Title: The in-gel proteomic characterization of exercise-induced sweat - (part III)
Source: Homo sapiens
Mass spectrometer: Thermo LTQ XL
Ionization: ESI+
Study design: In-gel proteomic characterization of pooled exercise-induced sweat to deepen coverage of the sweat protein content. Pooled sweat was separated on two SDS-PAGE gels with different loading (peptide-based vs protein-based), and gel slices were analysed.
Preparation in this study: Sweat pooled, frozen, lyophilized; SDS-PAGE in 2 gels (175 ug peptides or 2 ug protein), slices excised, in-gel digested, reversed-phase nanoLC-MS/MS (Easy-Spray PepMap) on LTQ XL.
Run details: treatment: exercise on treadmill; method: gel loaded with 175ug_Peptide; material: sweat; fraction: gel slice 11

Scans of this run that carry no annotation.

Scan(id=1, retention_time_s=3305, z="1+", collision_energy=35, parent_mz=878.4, m_z=np.array([860.0, 861.5, 765.4, 841.8, 860.8, 763.8, 850.5, 833.2, 834.4, 741.7, 858.0, 859.1, 832.1, 819.0, 857.1, 764.5, 779.4, 842.9]), rel=np.array([1000, 427, 409, 315, 307, 237, 219, 182, 172, 144, 127, 118, 109, 105, 89, 79, 78, 72]))

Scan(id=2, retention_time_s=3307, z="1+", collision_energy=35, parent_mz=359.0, m_z=np.array([341.1, 340.4, 342.1, 270.2, 318.1, 359.0, 315.1, 317.1, 331.2, 212.1, 314.4, 323.0, 338.4, 269.1]), rel=np.array([1000, 261, 99, 87, 74, 65, 63, 58, 51, 48, 46, 46, 46, 43]))

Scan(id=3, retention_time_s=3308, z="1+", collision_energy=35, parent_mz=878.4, m_z=np.array([860.5, 861.4, 859.8, 765.3, 850.5, 833.6, 763.7, 842.0, 843.2, 818.9, 858.9, 743.1, 857.9, 749.8, 664.4, 692.5, 741.8, 832.5]), rel=np.array([1000, 988, 746, 731, 586, 457, 395, 378, 295, 282, 203, 203, 191, 160, 131, 126, 124, 124]))

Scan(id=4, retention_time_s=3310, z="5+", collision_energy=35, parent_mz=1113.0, m_z=np.array([1196.1, 1052.8, 959.2, 1094.2, 1343.8, 1095.1, 1281.5, 1166.8, 1092.2, 1251.6, 1192.0, 1201.7, 1093.5, 1220.7, 1437.6, 1143.6, 1225.2, 1068.1]), rel=np.array([1000, 986, 959, 950, 881, 824, 787, 708, 664, 591, 572, 568, 566, 549, 547, 528, 525, 522]))

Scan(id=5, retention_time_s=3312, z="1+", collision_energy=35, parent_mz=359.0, m_z=np.array([341.0, 340.3, 315.1, 317.9, 339.0, 342.1, 264.9, 327.1, 331.2, 270.2, 269.3, 322.8, 313.1, 358.9, 303.1]), rel=np.array([1000, 222, 113, 106, 100, 78, 65, 62, 58, 57, 57, 52, 49, 48, 41]))

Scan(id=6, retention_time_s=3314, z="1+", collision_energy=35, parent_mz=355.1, m_z=np.array([267.0, 337.1, 284.8, 336.4, 339.1, 313.9]), rel=np.array([1000, 278, 149, 84, 49, 43]))

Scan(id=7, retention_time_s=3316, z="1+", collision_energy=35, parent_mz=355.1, m_z=np.array([267.0, 337.1, 284.8, 336.4, 311.1]), rel=np.array([1000, 225, 155, 103, 47]))

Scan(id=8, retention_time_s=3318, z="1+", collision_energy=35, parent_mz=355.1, m_z=np.array([267.0, 337.0, 336.4, 285.0, 313.9, 338.9, 311.1, 355.0]), rel=np.array([1000, 214, 113, 100, 55, 51, 47, 42]))

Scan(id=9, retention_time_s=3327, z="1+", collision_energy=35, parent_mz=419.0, m_z=np.array([401.1, 400.0, 374.4, 403.2, 398.9, 377.4, 418.9, 325.1, 375.2, 373.1, 383.2, 382.2, 359.2, 378.2, 330.1]), rel=np.array([1000, 286, 75, 73, 73, 70, 64, 56, 55, 54, 51, 51, 45, 45, 41]))

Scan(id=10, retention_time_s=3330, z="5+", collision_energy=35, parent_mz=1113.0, m_z=np.array([1094.2, 1068.3, 1224.7, 1225.4, 959.0, 1053.5, 1166.7, 1213.3, 1045.7, 1095.0, 1258.7, 1008.8, 999.4, 1236.1, 1065.7, 1083.5, 1557.9, 1071.9]), rel=np.array([1000, 868, 718, 712, 707, 665, 640, 604, 515, 510, 486, 476, 462, 430, 415, 411, 396, 395]))

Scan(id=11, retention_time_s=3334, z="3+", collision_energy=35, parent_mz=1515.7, m_z=np.array([1944.7, 1091.2, 1689.3, 1737.6, 1494.2, 1328.8, 1639.5, 1492.8, 1614.9, 1816.2, 1465.2, 1491.7, 1025.4, 1497.5, 1860.5, 619.6, 1384.0, 1373.4]), rel=np.array([1000, 730, 583, 552, 537, 496, 386, 364, 343, 324, 304, 303, 277, 276, 272, 270, 261, 249]))

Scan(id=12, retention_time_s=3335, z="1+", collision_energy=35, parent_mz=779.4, m_z=np.array([761.2, 760.4, 762.5, 664.8, 759.1, 751.2, 743.1, 719.8, 740.8, 744.3, 551.3, 716.0, 666.3, 732.8, 718.8, 734.8, 735.8, 642.8]), rel=np.array([1000, 574, 487, 449, 232, 194, 188, 176, 156, 154, 153, 148, 144, 128, 115, 111, 104, 104]))

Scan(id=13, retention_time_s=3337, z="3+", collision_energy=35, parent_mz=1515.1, m_z=np.array([1614.5, 1581.8, 1414.4, 1487.2, 1791.7, 1378.8, 1467.4, 1258.1, 1465.4, 1283.9, 1534.3, 1664.4, 1830.6, 1607.9, 1959.0, 1496.7, 1483.8, 1497.6]), rel=np.array([1000, 923, 632, 599, 522, 514, 470, 465, 463, 462, 448, 380, 365, 359, 349, 349, 331, 327]))

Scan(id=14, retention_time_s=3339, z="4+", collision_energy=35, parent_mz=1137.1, m_z=np.array([736.6, 1270.2, 1189.0, 849.5, 962.6, 1526.4, 1232.5, 1194.9, 649.5, 1119.5, 850.6, 1118.5, 1430.8, 719.2, 1469.9, 1293.5, 1329.8, 1098.1]), rel=np.array([1000, 852, 686, 667, 627, 548, 527, 486, 433, 415, 389, 338, 317, 300, 298, 292, 291, 256]))

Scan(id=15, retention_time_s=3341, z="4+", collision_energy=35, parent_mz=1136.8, m_z=np.array([1526.6, 1270.2, 736.4, 1501.6, 1232.4, 1284.1, 1194.7, 1076.6, 649.3, 1001.0, 849.5, 1101.0, 1118.7, 1018.0, 1189.3, 1615.7, 1329.7, 954.5]), rel=np.array([1000, 667, 642, 417, 392, 334, 331, 316, 290, 265, 261, 259, 247, 244, 240, 240, 231, 226]))

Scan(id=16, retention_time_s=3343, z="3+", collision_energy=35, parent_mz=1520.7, m_z=np.array([1473.6, 1663.5, 1310.3, 1292.6, 1650.6, 1759.9, 1460.3, 1746.4, 1657.1, 1750.6, 1615.7, 1417.9, 1614.9, 1523.1, 1289.9, 1668.7, 1381.5, 1530.2]), rel=np.array([1000, 849, 494, 433, 407, 370, 315, 311, 305, 302, 274, 274, 271, 267, 244, 236, 218, 213]))

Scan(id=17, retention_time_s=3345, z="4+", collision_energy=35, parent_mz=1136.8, m_z=np.array([1526.5, 736.3, 1118.3, 1270.5, 1074.2, 1110.1, 1264.3, 1232.5, 1293.2, 849.5, 1615.2, 1466.7, 962.7, 1119.1, 1188.9, 1405.6, 1195.1, 1123.8]), rel=np.array([1000, 970, 916, 794, 742, 716, 660, 639, 584, 467, 464, 437, 412, 412, 410, 407, 389, 364]))

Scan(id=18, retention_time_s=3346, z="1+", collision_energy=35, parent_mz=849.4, m_z=np.array([831.2, 830.5, 735.0, 812.9, 832.5, 828.8, 403.2, 713.0, 802.8, 790.2, 784.7, 765.2, 810.9, 754.7, 755.6, 789.4, 763.9, 793.2]), rel=np.array([1000, 606, 494, 435, 339, 236, 217, 204, 193, 163, 121, 120, 117, 111, 105, 103, 103, 101]))

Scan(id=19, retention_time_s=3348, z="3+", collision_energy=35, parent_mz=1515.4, m_z=np.array([1465.2, 1791.5, 1319.9, 1483.9, 1597.8, 1607.9, 1614.9, 1220.0, 1456.5, 1465.9, 1521.7, 1844.3, 1275.3, 1778.6, 1869.0, 1843.2, 1405.9, 1370.7]), rel=np.array([1000, 627, 620, 441, 434, 393, 386, 386, 347, 346, 306, 282, 275, 266, 264, 262, 253, 241]))

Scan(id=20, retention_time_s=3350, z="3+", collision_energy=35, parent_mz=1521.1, m_z=np.array([1391.6, 1847.8, 1561.8, 1318.6, 1128.2, 1546.2, 1483.6, 1581.8, 1529.7, 1420.9, 1776.8, 1228.2, 1804.2, 1458.3, 1216.1, 1476.9, 1292.2, 1792.1]), rel=np.array([1000, 925, 783, 749, 670, 649, 618, 599, 555, 541, 526, 503, 481, 469, 465, 456, 455, 439]))

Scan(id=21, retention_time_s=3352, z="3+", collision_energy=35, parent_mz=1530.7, m_z=np.array([1508.8, 1503.7, 1503.0, 1493.1, 1394.1, 1172.6, 1454.1, 1513.1, 1512.1, 1368.9, 1116.3, 518.6, 1740.8, 1500.9, 1476.5, 1699.9, 1746.4, 1076.9]), rel=np.array([1000, 622, 336, 302, 246, 241, 236, 220, 216, 205, 170, 165, 147, 138, 135, 134, 131, 129]))

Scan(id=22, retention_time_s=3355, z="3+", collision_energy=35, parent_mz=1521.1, m_z=np.array([1488.0, 1399.9, 1503.1, 1490.5, 1484.5, 1964.0, 1485.4, 1489.4, 1025.9, 1360.8, 1965.4, 1171.4, 1474.6, 1461.2, 1078.3, 978.3, 1777.4, 1392.0]), rel=np.array([1000, 797, 615, 604, 558, 550, 415, 331, 329, 324, 312, 249, 231, 199, 192, 186, 179, 155]))

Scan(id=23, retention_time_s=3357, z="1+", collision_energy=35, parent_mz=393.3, m_z=np.array([375.0, 376.0, 351.9, 374.3, 349.2, 357.1, 393.0, 372.9, 351.2, 350.1, 365.1, 335.2, 366.1, 299.1, 336.7, 297.1, 281.2]), rel=np.array([1000, 231, 168, 150, 107, 97, 90, 89, 84, 76, 67, 65, 45, 44, 44, 42, 41]))

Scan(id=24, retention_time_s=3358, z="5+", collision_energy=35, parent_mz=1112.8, m_z=np.array([1053.0, 1171.5, 1094.3, 1196.3, 1046.0, 1076.4, 1093.2, 959.1, 1095.0, 1225.0, 1075.5, 1334.7, 1065.6, 1047.6, 1201.7, 1343.4, 1008.9, 997.9]), rel=np.array([1000, 920, 870, 837, 706, 642, 524, 501, 452, 438, 435, 412, 406, 399, 393, 372, 358, 349]))

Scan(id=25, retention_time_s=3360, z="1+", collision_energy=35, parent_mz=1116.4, m_z=np.array([1103.3, 1096.4, 1100.4, 1056.4, 1097.4, 1099.2, 1098.2, 943.1, 1088.2, 964.3, 1045.7, 1072.2, 933.5, 1065.1, 974.4, 1054.9, 1082.8, 958.5]), rel=np.array([1000, 288, 269, 182, 179, 170, 136, 131, 88, 88, 75, 75, 74, 71, 68, 67, 63, 63]))

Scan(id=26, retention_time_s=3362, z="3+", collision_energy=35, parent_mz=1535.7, m_z=np.array([1514.4, 1437.9, 1502.9, 1508.3, 1513.7, 1458.8, 1503.7, 1499.7, 1915.0, 1721.5, 1471.3, 1517.1, 1432.6, 1918.9, 1509.5, 1757.3, 1487.6, 1771.9]), rel=np.array([1000, 356, 273, 270, 264, 219, 216, 207, 199, 161, 161, 155, 141, 141, 140, 131, 128, 126]))

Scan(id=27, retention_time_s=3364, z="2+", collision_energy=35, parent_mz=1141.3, m_z=np.array([752.4, 1122.5, 1123.3, 1104.9, 1614.9, 1217.2, 865.6, 1291.4, 1270.8, 954.4, 978.5, 1094.7, 937.6, 1464.4, 1102.9, 1329.4, 688.3, 1226.9]), rel=np.array([1000, 671, 641, 597, 464, 434, 432, 367, 359, 338, 335, 328, 290, 271, 269, 263, 250, 246]))

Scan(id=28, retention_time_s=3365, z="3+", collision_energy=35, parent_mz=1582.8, m_z=np.array([1638.9, 1727.6, 1683.5, 1563.8, 1659.2, 1430.5, 1466.9, 1558.6, 1652.6, 1007.7, 1517.6, 1190.6, 1561.9, 1653.2, 1209.5, 966.6, 1926.1, 1547.8]), rel=np.array([1000, 845, 632, 578, 549, 437, 383, 352, 340, 335, 248, 240, 229, 225, 222, 214, 187, 182]))

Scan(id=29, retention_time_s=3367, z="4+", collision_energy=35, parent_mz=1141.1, m_z=np.array([1122.4, 1123.4, 1112.3, 1104.6, 752.4, 1120.2, 1405.5, 1332.7, 1121.6, 1101.3, 866.4, 1329.4, 1269.6, 865.3, 1427.0, 1094.8, 768.3, 1025.9]), rel=np.array([1000, 720, 436, 419, 349, 305, 297, 259, 258, 248, 238, 234, 221, 211, 206, 202, 195, 193]))

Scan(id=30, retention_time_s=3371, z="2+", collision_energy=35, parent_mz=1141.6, m_z=np.array([1122.9, 865.4, 752.4, 1123.9, 1189.4, 1097.1, 978.6, 1105.0, 1026.8, 1330.6, 1122.0, 1071.9, 1195.1, 975.1, 1094.9, 1109.8, 1329.1, 1484.8]), rel=np.array([1000, 852, 822, 722, 612, 602, 596, 533, 476, 438, 414, 402, 389, 368, 349, 344, 340, 323]))

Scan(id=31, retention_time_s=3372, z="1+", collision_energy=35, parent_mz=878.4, m_z=np.array([860.4, 859.7, 850.4, 861.5, 765.3, 763.8, 818.8, 832.2, 857.8, 842.3, 551.4, 843.7, 733.8, 779.4, 741.4, 834.2, 865.3, 783.9]), rel=np.array([1000, 783, 649, 582, 460, 335, 318, 282, 228, 205, 147, 133, 130, 129, 122, 121, 117, 116]))

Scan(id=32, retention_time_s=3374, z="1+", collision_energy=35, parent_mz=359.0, m_z=np.array([341.0, 340.4, 342.0, 315.0, 318.1, 338.9, 358.9, 317.1, 323.3, 313.1, 286.9, 299.1, 314.3]), rel=np.array([1000, 330, 87, 85, 78, 73, 71, 62, 53, 49, 44, 43, 41]))

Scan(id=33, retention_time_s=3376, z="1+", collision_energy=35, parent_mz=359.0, m_z=np.array([341.0, 340.2, 318.1, 339.0, 315.1, 358.9, 327.0, 331.1, 342.1, 271.0, 313.1, 270.2, 314.1, 269.2]), rel=np.array([1000, 212, 67, 63, 62, 61, 57, 55, 54, 46, 45, 43, 43, 43]))

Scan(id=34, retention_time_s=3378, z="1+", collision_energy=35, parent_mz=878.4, m_z=np.array([859.9, 860.7, 861.6, 850.3, 765.4, 763.8, 842.1, 819.0, 857.7, 831.8, 802.0, 833.1, 764.6, 779.3, 833.7, 815.2, 761.3, 784.2]), rel=np.array([1000, 899, 739, 518, 440, 352, 322, 312, 229, 166, 166, 153, 143, 133, 126, 125, 120, 120]))

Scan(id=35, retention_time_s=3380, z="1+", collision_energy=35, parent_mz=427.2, m_z=np.array([409.1, 408.2, 385.8, 391.1, 383.1, 333.1, 407.1, 368.0, 399.2, 410.2, 382.5, 426.9, 354.9, 384.4, 371.2, 369.0, 381.2, 365.4]), rel=np.array([1000, 134, 127, 119, 111, 104, 102, 89, 70, 65, 64, 59, 58, 49, 49, 48, 47, 46]))

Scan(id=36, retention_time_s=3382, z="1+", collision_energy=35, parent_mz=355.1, m_z=np.array([267.0, 336.9, 284.8, 314.0, 335.0]), rel=np.array([1000, 409, 124, 59, 41]))

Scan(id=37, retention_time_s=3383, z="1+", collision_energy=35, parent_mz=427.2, m_z=np.array([409.2, 408.5, 391.0, 407.1, 381.2, 427.1, 384.1, 383.1, 410.2, 334.2, 398.9, 333.0, 368.0, 382.2, 389.2, 313.0, 385.4, 406.5]), rel=np.array([1000, 371, 191, 128, 103, 97, 95, 91, 87, 82, 75, 74, 74, 59, 52, 47, 46, 44]))

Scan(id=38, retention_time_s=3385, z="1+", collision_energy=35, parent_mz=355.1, m_z=np.array([267.0, 337.1, 285.0, 336.4, 335.0, 339.2]), rel=np.array([1000, 268, 123, 100, 58, 43]))

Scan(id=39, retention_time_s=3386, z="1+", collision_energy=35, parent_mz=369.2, m_z=np.array([351.2, 333.3, 350.5, 327.9, 281.2, 349.2, 341.0, 259.2, 309.1, 291.1, 323.1, 275.0, 325.3, 369.0]), rel=np.array([1000, 214, 109, 108, 99, 74, 74, 67, 67, 54, 52, 48, 47, 43]))

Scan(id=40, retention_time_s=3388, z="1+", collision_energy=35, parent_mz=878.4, m_z=np.array([860.4, 859.7, 861.5, 850.2, 764.0, 819.0, 833.4, 832.1, 841.6, 857.8, 834.4, 842.5, 843.5, 859.0, 765.7, 763.4, 742.8, 741.9]), rel=np.array([1000, 683, 620, 490, 366, 286, 243, 220, 206, 180, 177, 173, 170, 161, 158, 158, 131, 121]))

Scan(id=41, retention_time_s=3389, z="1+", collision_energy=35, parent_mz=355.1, m_z=np.array([267.1, 337.1, 284.9, 336.3, 318.9, 338.0]), rel=np.array([1000, 296, 121, 98, 41, 40]))

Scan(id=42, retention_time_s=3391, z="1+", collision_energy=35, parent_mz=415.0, m_z=np.array([326.9, 397.1, 396.2, 379.2, 356.2, 395.1, 374.0, 371.0, 321.0, 344.6, 387.2, 386.1, 369.1, 399.1, 369.9, 357.2, 415.0, 373.1]), rel=np.array([1000, 631, 356, 111, 94, 94, 94, 88, 87, 83, 82, 77, 56, 49, 47, 47, 46, 42]))

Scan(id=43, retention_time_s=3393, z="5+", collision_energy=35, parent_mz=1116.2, m_z=np.array([1099.5, 1097.4, 1102.8, 964.6, 1200.1, 1103.5, 1257.3, 1001.4, 844.9, 1017.4, 1286.6, 1079.6, 1229.8, 1414.0, 1095.8, 1228.7, 1180.2, 1100.1]), rel=np.array([1000, 964, 875, 668, 624, 621, 574, 562, 465, 426, 421, 419, 417, 401, 384, 383, 361, 353]))

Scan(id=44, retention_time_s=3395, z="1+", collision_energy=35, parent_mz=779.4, m_z=np.array([761.1, 762.4, 743.0, 665.0, 759.0, 719.8, 666.5, 732.8, 734.7, 744.2, 685.2, 551.1, 643.2, 751.0, 534.1, 760.1, 751.7, 665.9]), rel=np.array([1000, 389, 306, 233, 166, 155, 130, 122, 119, 110, 105, 104, 103, 95, 82, 80, 73, 73]))

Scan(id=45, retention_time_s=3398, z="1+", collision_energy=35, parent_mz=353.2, m_z=np.array([335.2, 271.3, 317.2, 253.1, 239.2, 225.1, 285.2, 312.0, 307.2, 297.2, 235.3, 293.2]), rel=np.array([1000, 293, 285, 121, 64, 58, 57, 51, 45, 45, 43, 41]))

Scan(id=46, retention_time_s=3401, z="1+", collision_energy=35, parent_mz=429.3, m_z=np.array([411.1, 341.0, 384.9, 335.0, 358.3, 393.2, 409.1, 401.3, 410.0, 371.3, 429.2, 412.1, 357.0, 374.5, 370.1, 373.1, 336.0, 383.3]), rel=np.array([1000, 901, 139, 136, 130, 125, 119, 82, 74, 61, 58, 57, 53, 53, 51, 51, 46, 43]))

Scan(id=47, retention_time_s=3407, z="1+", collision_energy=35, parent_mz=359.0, m_z=np.array([341.0, 340.3, 315.1, 339.1, 342.1, 317.9, 323.1, 331.1, 270.1, 317.1, 327.0]), rel=np.array([1000, 236, 123, 98, 83, 81, 73, 69, 46, 46, 45]))

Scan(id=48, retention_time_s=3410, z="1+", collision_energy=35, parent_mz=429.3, m_z=np.array([411.1, 341.0, 410.3, 393.2, 358.5, 412.0, 409.1, 385.3, 384.7, 335.2, 401.1, 373.1, 357.3, 388.1, 392.6, 367.1, 355.2, 371.1]), rel=np.array([1000, 888, 251, 128, 122, 117, 112, 105, 102, 97, 73, 64, 61, 60, 60, 59, 52, 49]))

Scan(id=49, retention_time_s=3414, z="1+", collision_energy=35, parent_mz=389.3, m_z=np.array([371.2, 353.2, 335.2, 370.5, 271.2, 372.0, 317.2, 347.9, 369.0, 389.1, 295.0, 344.5, 253.1]), rel=np.array([1000, 948, 279, 242, 171, 146, 97, 92, 66, 56, 46, 45, 41]))

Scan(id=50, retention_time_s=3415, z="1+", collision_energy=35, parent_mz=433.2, m_z=np.array([415.2, 414.3, 397.1, 413.1, 391.7, 389.2, 387.0, 405.4, 339.0, 388.0, 339.9, 375.1, 395.0]), rel=np.array([1000, 161, 140, 135, 80, 78, 75, 72, 52, 49, 47, 46, 40]))

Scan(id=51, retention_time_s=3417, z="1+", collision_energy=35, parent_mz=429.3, m_z=np.array([341.0, 411.2, 410.4, 385.2, 409.0, 412.2, 393.1, 429.0, 335.0, 374.9, 357.3, 386.2, 401.0, 358.3, 384.2, 369.0, 371.2, 388.0]), rel=np.array([1000, 684, 307, 193, 123, 115, 113, 88, 77, 66, 64, 60, 60, 50, 50, 49, 47, 40]))

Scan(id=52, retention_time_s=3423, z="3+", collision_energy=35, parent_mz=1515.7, m_z=np.array([1465.4, 1489.3, 1495.2, 1414.6, 1740.8, 557.9, 1497.0, 1480.2, 1023.5, 1257.5, 892.6, 1405.6, 691.2, 1485.7, 1479.3, 1458.3, 1408.8, 1412.7]), rel=np.array([1000, 629, 523, 467, 447, 252, 240, 207, 200, 188, 171, 158, 151, 146, 144, 143, 139, 136]))

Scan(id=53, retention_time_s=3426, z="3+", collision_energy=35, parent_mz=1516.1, m_z=np.array([1495.1, 1482.9, 1372.6, 1219.7, 1497.8, 1663.6, 1897.8, 1896.6, 1161.6, 1316.4, 843.3, 1658.3, 1621.9, 1465.3, 1392.9, 1792.3, 1451.5, 982.3]), rel=np.array([1000, 930, 879, 830, 794, 775, 762, 688, 606, 597, 532, 514, 496, 482, 477, 475, 464, 450]))

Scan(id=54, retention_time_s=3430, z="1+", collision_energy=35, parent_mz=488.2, m_z=np.array([451.3, 470.1, 452.3, 469.3, 471.0, 428.9, 447.0, 459.8, 450.3, 443.7, 468.1, 444.3, 393.9, 441.7, 442.7, 449.5, 430.2, 460.6]), rel=np.array([1000, 785, 435, 347, 231, 190, 125, 95, 92, 79, 79, 65, 62, 58, 58, 55, 50, 42]))

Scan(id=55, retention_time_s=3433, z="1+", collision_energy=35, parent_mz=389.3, m_z=np.array([371.1, 353.2, 335.3, 348.0, 370.4, 372.1, 271.2, 295.1, 317.2, 346.1, 369.1, 347.4, 343.2, 331.2]), rel=np.array([1000, 611, 177, 157, 152, 131, 102, 100, 73, 58, 57, 49, 41, 41]))

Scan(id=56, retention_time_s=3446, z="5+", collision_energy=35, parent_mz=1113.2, m_z=np.array([1094.6, 1253.5, 1225.2, 1325.8, 1196.8, 1220.8, 1053.7, 1095.7, 1077.0, 1093.7, 932.3, 1089.0, 1281.8, 1019.6, 1172.3, 1050.6, 1343.8, 976.2]), rel=np.array([1000, 875, 810, 632, 534, 382, 360, 324, 310, 301, 295, 291, 275, 266, 258, 252, 246, 238]))

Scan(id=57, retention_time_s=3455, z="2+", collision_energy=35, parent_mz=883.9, m_z=np.array([865.3, 766.7, 637.4, 866.4, 864.6, 765.4, 769.1, 848.0, 912.6, 863.2, 819.5, 837.0, 847.2, 839.3, 1170.5, 1056.4, 999.6, 843.0]), rel=np.array([1000, 690, 644, 627, 592, 516, 473, 337, 317, 264, 247, 243, 224, 218, 201, 198, 189, 173]))

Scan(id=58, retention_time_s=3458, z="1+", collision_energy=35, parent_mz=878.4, m_z=np.array([860.6, 861.5, 860.0, 765.5, 850.2, 833.6, 819.0, 842.3, 859.4, 764.3, 742.0, 779.4, 831.5, 850.9, 857.5, 763.5, 816.1, 843.3]), rel=np.array([1000, 712, 617, 324, 318, 236, 233, 227, 187, 175, 172, 161, 155, 153, 140, 130, 128, 114]))

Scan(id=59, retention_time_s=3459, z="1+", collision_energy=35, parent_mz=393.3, m_z=np.array([375.1, 374.5, 352.1, 349.2, 376.2, 347.2, 357.1, 373.0, 365.1, 393.0, 337.1, 281.1, 298.9, 335.1, 331.2, 348.3]), rel=np.array([1000, 219, 186, 166, 146, 137, 122, 100, 93, 82, 73, 66, 58, 58, 51, 49]))

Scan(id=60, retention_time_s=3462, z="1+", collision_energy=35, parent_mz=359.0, m_z=np.array([341.1, 340.3, 322.9, 331.2, 342.2, 318.0, 314.3, 315.2, 339.0, 313.2, 326.9, 316.8, 301.2, 270.0, 299.0, 269.3, 330.2, 312.2]), rel=np.array([1000, 323, 127, 110, 108, 91, 79, 60, 60, 58, 54, 52, 50, 49, 49, 44, 43, 43]))
